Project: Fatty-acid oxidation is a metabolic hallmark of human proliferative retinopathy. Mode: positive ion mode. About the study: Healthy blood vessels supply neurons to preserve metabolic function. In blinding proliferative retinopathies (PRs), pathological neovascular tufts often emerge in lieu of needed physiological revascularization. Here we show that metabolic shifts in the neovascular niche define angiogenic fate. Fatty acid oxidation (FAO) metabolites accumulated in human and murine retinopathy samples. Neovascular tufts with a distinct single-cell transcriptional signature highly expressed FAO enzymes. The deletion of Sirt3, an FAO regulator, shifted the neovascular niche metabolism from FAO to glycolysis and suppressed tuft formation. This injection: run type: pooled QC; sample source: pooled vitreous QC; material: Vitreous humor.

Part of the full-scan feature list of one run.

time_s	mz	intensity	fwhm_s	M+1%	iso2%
22	116.107	6.5e5	2	-	-
22	240.181	1.6e5	2	-	-
22	212.165	1.3e5	5	-	-
22	169.134	9.4e4	6	-	-
22	88.112	1.2e5	51	-	-
22	231.116	9.3e4	13	-	-
23	90.977	9.9e4	3	-	-
23	144.982	2.9e5	25	-	-
23	250.178	2.0e5	7	-	-
23	146.980	1.4e5	8	-	-
23	273.254	9.2e4	17	-	-
23	120.056	9.1e4	18	-	-
24	234.134	1.2e5	54	-	-
24	184.986	9.9e4	13	-	-
24	163.133	1.2e6	50	8	-
25	179.064	1.2e5	76	-	-
26	182.985	3.9e5	8	5	-
26	130.086	1.5e5	34	-	-
26	142.123	1.4e5	66	-	-
27	135.102	8.6e5	21	-	-
27	141.959	1.8e5	8	-	-
27	167.013	1.6e5	6	-	-
28	125.986	1.8e5	9	-	-
28	537.165	1.2e5	40	-	-
28	304.176	1.0e5	60	-	-
29	173.081	1.9e5	57	-	-
35	110.071	9.2e4	5	-	-
36	83.060	1.3e6	30	-	-
36	85.076	3.7e5	3	-	-
42	123.079	3.0e5	2	-	-
42	85.076	2.3e5	4	-	-
44	114.091	1.5e6	4	-	-
45	182.962	1.8e5	68	-	-
46	114.091	1.5e6	4	-	-
46	214.084	9.8e4	9	-	-
47	85.076	1.3e5	3	-	-
47	140.107	1.3e6	27	-	-
50	114.091	1.4e6	7	-	-
50	214.085	1.1e5	14	-	-
51	140.107	1.2e6	6	-	-
52	300.202	9.9e4	82	-	-
52	224.988	1.0e5	65	-	-
53	214.095	1.2e5	68	-	-
54	85.076	5.7e5	2	-	-
54	123.079	3.4e5	4	-	-
54	110.071	2.1e5	4	-	-
54	101.071	1.0e5	5	-	-
54	76.039	8.8e4	7	-	-
55	200.972	1.5e5	65	-	-
55	214.084	1.0e5	7	-	-
56	83.060	1.5e6	21	-	-
56	85.076	5.1e5	3	-	-
56	82.053	4.1e5	5	-	-
57	223.988	9.0e5	61	-	-
61	123.092	6.9e5	92	-	-
63	85.076	3.4e5	2	-	-
63	232.986	2.9e5	5	9	-
63	248.022	7.2e5	7	8	4
64	168.066	2.3e5	7	-	-
64	270.004	1.3e5	6	-	-
64	134.060	9.7e4	6	-	-
65	214.085	1.1e5	14	-	-
65	198.058	1.4e5	6	-	-
66	123.079	1.0e6	3	6	-
66	85.076	8.2e5	2	-	-
66	110.071	2.8e5	2	-	-
66	81.045	2.7e5	2	-	-
66	265.004	1.5e5	12	-	-
66	99.055	9.1e4	2	-	-
67	250.988	1.9e5	11	-	-
67	230.140	1.2e5	87	-	-
67	275.991	4.8e5	10	11	6
67	254.009	3.5e5	9	9	-
67	110.060	1.4e5	8	-	-
68	85.076	3.0e5	2	-	-
68	249.054	1.7e5	6	-	-
68	158.118	9.9e4	81	-	-
69	214.085	1.0e5	6	-	-
69	182.081	1.2e5	6	-	-
69	181.073	9.6e4	6	-	-
70	421.081	2.8e5	5	19	-
70	96.044	2.9e5	6	-	-
70	85.076	2.8e5	2	-	-
70	262.038	1.7e5	7	-	-
71	140.107	1.3e6	27	-	-
72	277.085	1.4e5	9	-	-
73	364.342	1.5e5	5	20	-
73	336.311	1.4e5	5	17	-
73	319.284	1.7e5	6	21	-
73	421.223	1.3e5	6	20	-
75	214.084	1.0e5	11	-	-
76	123.079	1.5e6	2	-	-
76	82.053	1.5e6	2	-	-
76	85.076	9.5e5	2	-	-
76	81.045	4.5e5	2	-	-
76	110.071	3.4e5	2	-	-
76	140.082	1.4e5	3	-	-
76	99.055	1.2e5	3	-	-
76	101.071	1.2e5	3	-	-
76	122.071	9.9e4	2	-	-
